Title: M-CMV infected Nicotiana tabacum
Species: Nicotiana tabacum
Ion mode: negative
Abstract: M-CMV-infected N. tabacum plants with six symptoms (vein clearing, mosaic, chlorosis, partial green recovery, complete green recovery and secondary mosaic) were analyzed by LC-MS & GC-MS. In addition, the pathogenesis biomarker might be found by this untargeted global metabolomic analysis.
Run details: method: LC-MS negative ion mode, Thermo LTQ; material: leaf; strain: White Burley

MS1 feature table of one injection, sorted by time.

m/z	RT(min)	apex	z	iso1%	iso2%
190.9	0.56	1.4e5	1	6	2
173.0	0.56	1.8e4	1	8	-
95.1	0.57	4.3e3	-	-	-
132.9	0.59	2.7e6	1	4	-
194.9	0.59	2.3e5	1	3	9
230.9	0.59	1.0e5	-	-	-
275.0	0.59	7.0e4	1	11	-
266.7	0.59	5.7e4	1	8	-
103.0	0.59	4.4e4	-	-	-
115.1	0.59	4.3e4	1	8	-
117.2	0.59	2.9e4	1	5	-
292.7	0.59	1.4e4	-	-	-
259.0	0.59	4.8e3	-	-	-
144.9	0.60	3.1e4	-	-	-
274.0	0.60	2.2e4	-	-	-
243.9	0.61	1.5e4	-	-	-
307.0	0.61	7.3e3	-	-	-
288.9	0.61	6.6e3	-	-	-
191.0	0.62	1.8e5	1	7	4
146.0	0.62	1.8e5	1	10	-
209.0	0.62	5.4e4	-	-	-
277.0	0.62	1.3e4	1	26	-
342.9	0.62	6.5e3	-	-	-
324.9	0.62	6.0e3	-	-	-
96.9	0.62	4.4e5	1	3	-
98.9	0.62	1.5e5	1	2	-
135.0	0.62	1.5e5	-	-	-
105.0	0.62	7.9e4	1	4	-
81.0	0.62	5.9e4	-	-	-
83.0	0.62	2.1e4	-	-	-
173.0	0.62	1.5e4	-	-	-
140.9	0.62	8.6e3	-	-	-
201.1	0.62	7.9e3	-	-	-
229.0	0.62	7.4e3	-	-	-
253.0	0.62	7.1e3	-	-	-
182.0	0.62	7.1e3	-	-	-
204.1	0.62	5.6e3	-	-	-
175.0	0.62	5.5e3	-	-	-
376.1	0.62	5.1e3	-	-	-
315.0	0.62	5.1e3	-	-	-
206.0	0.62	4.8e3	-	-	-
382.9	0.62	4.3e3	-	-	-
210.0	0.63	2.1e4	-	-	-
109.0	0.63	1.1e4	-	-	-
136.9	0.63	1.1e4	-	-	-
110.9	0.63	1.1e4	-	-	-
254.0	0.63	7.7e3	-	-	-
197.9	0.63	7.3e3	-	-	-
211.0	0.63	7.3e3	-	-	-
220.0	0.63	5.7e3	-	-	-
120.1	0.63	5.0e3	-	-	-
310.8	0.63	4.7e3	-	-	-
227.0	0.63	4.6e3	-	-	-
140.0	0.63	4.5e3	-	-	-
113.0	0.63	4.3e3	-	-	-
125.0	0.64	1.1e5	1	3	-
135.9	0.64	3.3e4	-	-	-
137.9	0.64	1.6e4	-	-	-
108.0	0.64	1.4e4	-	-	-
235.9	0.64	1.2e4	-	-	-
236.9	0.64	1.2e4	-	-	-
238.9	0.64	6.7e3	-	-	-
226.0	0.64	5.4e3	-	-	-
336.0	0.64	5.2e3	-	-	-
438.8	0.64	5.0e3	-	-	-
338.9	0.64	4.7e3	-	-	-
398.9	0.64	4.6e3	-	-	-
162.9	0.65	2.0e5	1	6	11
262.8	0.65	3.4e4	-	-	-
131.1	0.65	3.2e4	-	-	-
336.8	0.65	7.7e3	-	-	-
337.9	0.65	6.6e3	-	-	-
235.0	0.65	6.1e3	-	-	-
502.9	0.65	5.5e3	1	45	-
436.9	0.65	5.2e3	-	-	-
298.8	0.65	4.8e3	-	-	-
299.9	0.65	4.8e3	-	-	-
161.9	0.65	9.8e4	-	-	-
263.9	0.65	3.4e4	1	18	17
261.8	0.65	2.5e4	-	-	-
260.9	0.65	1.9e4	-	-	-
362.7	0.65	1.7e4	-	-	-
364.8	0.65	1.4e4	-	-	-
464.6	0.65	1.2e4	-	-	-
465.7	0.65	1.1e4	1	36	-
361.8	0.65	9.7e3	-	-	-
360.7	0.65	8.9e3	-	-	-
501.7	0.65	8.1e3	-	-	-
400.8	0.65	7.6e3	-	-	-
566.7	0.65	7.1e3	-	-	-
667.7	0.65	6.1e3	-	-	-
399.8	0.65	6.0e3	-	-	-
467.9	0.65	5.1e3	-	-	-
603.8	0.65	4.6e3	1	53	-
768.7	0.65	4.6e3	-	-	-
565.7	0.65	4.4e3	-	-	-
123.9	0.66	2.8e5	-	-	-
246.0	0.66	1.1e4	-	-	-
245.0	0.66	1.0e4	-	-	-
249.1	0.67	1.5e5	1	8	4
145.1	0.67	5.9e4	-	-	-
287.0	0.67	1.2e4	1	33	17
247.0	0.67	7.1e3	-	-	-
269.0	0.67	5.4e3	-	-	-
411.9	0.67	5.2e3	-	-	-
369.0	0.67	4.4e3	-	-	-
186.1	0.68	5.0e5	1	8	3
185.2	0.68	1.9e5	-	-	-
373.2	0.68	9.2e4	1	25	8
222.1	0.68	6.8e4	-	-	-
372.3	0.68	4.9e4	-	-	-
184.2	0.68	4.0e4	-	-	-
332.1	0.68	3.3e4	1	26	8
248.3	0.68	3.1e4	-	-	-
411.0	0.68	3.1e4	1	20	19
224.1	0.68	3.1e4	-	-	-
286.0	0.68	2.5e4	-	-	-
167.2	0.68	2.3e4	-	-	-
118.1	0.68	2.0e4	-	-	-
149.1	0.68	2.0e4	1	16	24
410.0	0.68	1.5e4	-	-	-
305.2	0.68	1.5e4	1	22	-
381.2	0.68	1.3e4	1	23	-
268.0	0.68	1.2e4	-	-	-
370.0	0.68	1.2e4	-	-	-
371.2	0.68	1.1e4	-	-	-
331.2	0.68	9.2e3	-	-	-
318.1	0.68	8.7e3	-	-	-
166.1	0.68	8.6e3	-	-	-
270.0	0.68	8.3e3	-	-	-
380.1	0.68	7.9e3	-	-	-
325.1	0.68	7.1e3	-	-	-
636.0	0.68	7.0e3	-	-	-
349.0	0.68	6.8e3	-	-	-
129.1	0.68	6.7e3	-	-	-
285.0	0.68	6.4e3	-	-	-
104.1	0.68	5.9e3	-	-	-
148.2	0.68	5.4e3	-	-	-
449.0	0.68	4.9e3	-	-	-
598.0	0.68	4.8e3	1	60	-
219.0	0.68	4.5e3	-	-	-
408.9	0.68	4.4e3	-	-	-
111.2	0.68	4.3e3	-	-	-
179.0	0.68	1.7e5	1	7	3
232.1	0.68	6.7e4	1	16	7
133.0	0.68	4.4e4	-	-	-
366.1	0.68	2.8e4	1	40	15
89.1	0.68	1.8e4	-	-	-
225.0	0.68	1.7e4	-	-	-
231.1	0.68	1.5e4	-	-	-
221.2	0.68	1.2e4	-	-	-
209.0	0.68	1.1e4	-	-	-
168.2	0.68	1.0e4	-	-	-
365.2	0.68	9.5e3	-	-	-
341.2	0.68	7.6e3	-	-	-
92.1	0.68	7.5e3	-	-	-
117.1	0.68	7.3e3	-	-	-
183.2	0.68	6.8e3	-	-	-
83.0	0.68	6.8e3	-	-	-
284.1	0.68	5.7e3	-	-	-
433.1	0.68	5.1e3	1	47	-
359.0	0.68	4.8e3	-	-	-
242.0	0.69	3.5e4	1	10	-
215.1	0.69	1.7e4	1	14	-
119.0	0.69	8.9e3	-	-	-
404.0	0.69	8.2e3	-	-	-
217.1	0.69	6.1e3	-	-	-
173.2	0.69	5.3e3	-	-	-
272.1	0.69	4.5e3	-	-	-
88.1	0.70	6.2e3	-	-	-
143.1	0.70	5.9e3	-	-	-
87.0	0.71	1.4e4	-	-	-
207.9	0.71	6.9e3	-	-	-
278.8	0.71	7.6e3	1	21	-
121.1	0.71	6.3e3	-	-	-
364.0	0.71	5.3e3	-	-	-
128.1	0.71	4.8e3	-	-	-
160.9	0.72	7.3e4	-	-	-
298.7	0.72	7.3e3	-	-	-
154.1	0.72	6.6e3	-	-	-
103.0	0.72	5.3e3	-	-	-
91.0	0.73	3.6e4	-	-	-
355.1	0.73	7.0e3	-	-	-
354.1	0.73	5.0e3	-	-	-
298.9	0.73	4.6e3	-	-	-
260.2	0.74	7.3e3	-	-	-
134.1	0.74	4.5e3	-	-	-
114.1	0.75	9.0e3	-	-	-
259.0	0.75	5.4e3	-	-	-
260.8	0.75	1.7e4	-	-	-
415.2	0.75	1.2e4	1	25	12
283.2	0.75	9.3e3	-	-	-
453.2	0.75	4.5e3	1	27	-
253.0	0.76	1.6e4	1	18	-
158.1	0.78	1.0e4	-	-	-
188.1	0.80	4.8e3	-	-	-
173.1	0.82	5.5e3	-	-	-
116.1	0.87	2.3e4	-	-	-
311.0	0.88	4.5e3	1	23	-
174.1	0.89	4.7e3	-	-	-
